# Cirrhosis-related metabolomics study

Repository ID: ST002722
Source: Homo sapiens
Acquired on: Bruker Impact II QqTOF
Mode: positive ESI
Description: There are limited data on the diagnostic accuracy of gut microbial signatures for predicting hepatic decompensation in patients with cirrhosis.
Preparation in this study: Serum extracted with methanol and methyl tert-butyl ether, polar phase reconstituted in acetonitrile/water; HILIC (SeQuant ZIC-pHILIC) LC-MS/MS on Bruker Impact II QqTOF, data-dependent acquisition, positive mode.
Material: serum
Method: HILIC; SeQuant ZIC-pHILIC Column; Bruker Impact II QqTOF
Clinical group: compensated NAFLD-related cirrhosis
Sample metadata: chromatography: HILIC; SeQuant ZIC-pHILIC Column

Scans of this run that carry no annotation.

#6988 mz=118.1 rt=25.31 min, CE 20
-----
118.1|100
-----

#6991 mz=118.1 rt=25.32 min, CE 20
-----
118.1|100
-----

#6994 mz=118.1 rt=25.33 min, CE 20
-----
118.1|100
-----

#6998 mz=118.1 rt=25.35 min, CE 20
-----
118.1|100
-----

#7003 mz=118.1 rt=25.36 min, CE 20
-----
118.1|100
-----

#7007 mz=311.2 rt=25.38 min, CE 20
-----
311.2|100
-----

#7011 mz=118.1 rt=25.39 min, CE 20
-----
118.1|100
-----

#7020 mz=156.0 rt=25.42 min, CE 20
-----
99.0|100
-----

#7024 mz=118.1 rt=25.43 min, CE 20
-----
118.1|100
-----

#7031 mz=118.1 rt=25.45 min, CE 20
-----
118.1|100
-----

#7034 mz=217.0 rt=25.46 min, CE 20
-----
99.0|100
-----

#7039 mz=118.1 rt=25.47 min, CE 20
-----
118.1|100
-----

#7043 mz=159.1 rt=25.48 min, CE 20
-----
99.0|100
-----

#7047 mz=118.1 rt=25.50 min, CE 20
-----
118.1|100
-----

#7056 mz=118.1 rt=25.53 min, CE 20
-----
118.1|100
-----

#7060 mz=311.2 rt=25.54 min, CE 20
-----
311.2|100
-----

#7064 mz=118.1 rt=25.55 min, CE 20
-----
118.1|100
-----

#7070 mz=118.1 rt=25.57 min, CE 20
-----
118.1|100
-----

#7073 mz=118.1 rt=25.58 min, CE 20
-----
118.1|100
-----

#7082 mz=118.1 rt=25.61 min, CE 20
-----
118.1|100
-----

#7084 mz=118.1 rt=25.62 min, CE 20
-----
118.1|100
-----

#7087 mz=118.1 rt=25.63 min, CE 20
-----
118.1|100
-----

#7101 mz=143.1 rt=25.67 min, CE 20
-----
83.0|100
-----

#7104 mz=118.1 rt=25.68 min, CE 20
-----
118.1|100
-----

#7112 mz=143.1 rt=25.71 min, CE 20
-----
83.0|100
-----

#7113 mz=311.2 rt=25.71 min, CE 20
-----
311.2|100
-----

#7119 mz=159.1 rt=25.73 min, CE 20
-----
99.0|100
-----

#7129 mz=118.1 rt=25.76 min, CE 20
-----
118.1|100
-----

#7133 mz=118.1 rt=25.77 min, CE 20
-----
118.1|100
-----

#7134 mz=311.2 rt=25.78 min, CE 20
-----
311.2|100
-----

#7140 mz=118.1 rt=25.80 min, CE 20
-----
118.1|100
-----

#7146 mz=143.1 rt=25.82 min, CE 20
-----
83.0|100
-----

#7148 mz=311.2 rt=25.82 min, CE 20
-----
311.2|100
-----

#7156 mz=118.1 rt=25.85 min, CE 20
-----
118.1|100
-----

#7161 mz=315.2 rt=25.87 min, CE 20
-----
315.2|100
-----

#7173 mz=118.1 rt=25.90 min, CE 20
-----
118.1|100
-----

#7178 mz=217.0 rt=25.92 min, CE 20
-----
99.0|100
117.0|30
-----

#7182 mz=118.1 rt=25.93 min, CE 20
-----
118.1|100
-----

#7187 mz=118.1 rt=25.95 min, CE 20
-----
118.1|100
-----

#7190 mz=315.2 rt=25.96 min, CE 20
-----
315.2|100
-----

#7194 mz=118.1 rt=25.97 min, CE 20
-----
118.1|100
-----

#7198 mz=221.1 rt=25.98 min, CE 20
-----
99.0|100
-----

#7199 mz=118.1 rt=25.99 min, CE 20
-----
118.1|100
-----

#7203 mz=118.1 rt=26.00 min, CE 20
-----
118.1|100
-----

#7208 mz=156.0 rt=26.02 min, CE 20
-----
99.0|100
-----

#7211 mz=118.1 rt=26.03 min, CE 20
-----
118.1|100
-----

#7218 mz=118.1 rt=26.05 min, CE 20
-----
118.1|100
-----

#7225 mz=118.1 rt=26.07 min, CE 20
-----
118.1|100
-----

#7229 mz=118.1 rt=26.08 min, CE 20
-----
118.1|100
-----

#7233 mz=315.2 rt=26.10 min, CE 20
-----
315.2|100
-----

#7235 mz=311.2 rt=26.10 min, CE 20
-----
311.2|100
-----

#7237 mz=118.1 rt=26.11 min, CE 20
-----
118.1|100
-----

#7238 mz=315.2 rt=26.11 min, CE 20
-----
315.2|100
-----

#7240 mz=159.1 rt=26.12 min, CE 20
-----
99.0|100
-----

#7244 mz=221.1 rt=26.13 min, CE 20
-----
99.0|100
-----

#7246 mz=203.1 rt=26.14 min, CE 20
-----
101.0|100
119.0|71
-----

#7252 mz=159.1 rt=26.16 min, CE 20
-----
99.0|100
-----

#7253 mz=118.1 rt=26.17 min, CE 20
-----
118.1|100
-----

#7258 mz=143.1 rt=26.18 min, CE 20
-----
83.0|100
-----

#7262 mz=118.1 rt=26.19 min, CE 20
-----
118.1|100
-----

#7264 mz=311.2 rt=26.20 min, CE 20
-----
311.2|100
-----

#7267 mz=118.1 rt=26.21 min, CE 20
-----
118.1|100
-----

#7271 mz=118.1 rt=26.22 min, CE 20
-----
118.1|100
-----

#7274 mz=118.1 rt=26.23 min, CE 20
-----
118.1|100
-----

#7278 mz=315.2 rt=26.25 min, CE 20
-----
315.2|100
-----

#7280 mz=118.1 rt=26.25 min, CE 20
-----
118.1|100
-----

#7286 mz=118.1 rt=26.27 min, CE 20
-----
118.1|100
-----

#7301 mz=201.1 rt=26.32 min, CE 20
-----
101.0|100
119.0|72
-----

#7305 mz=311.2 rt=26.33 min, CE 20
-----
311.2|100
-----

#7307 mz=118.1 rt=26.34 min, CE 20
-----
118.1|100
-----

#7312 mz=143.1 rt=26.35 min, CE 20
-----
83.0|100
-----

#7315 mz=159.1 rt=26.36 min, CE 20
-----
99.0|100
-----

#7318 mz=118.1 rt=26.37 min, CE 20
-----
118.1|100
-----

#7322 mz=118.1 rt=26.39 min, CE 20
-----
118.1|100
-----
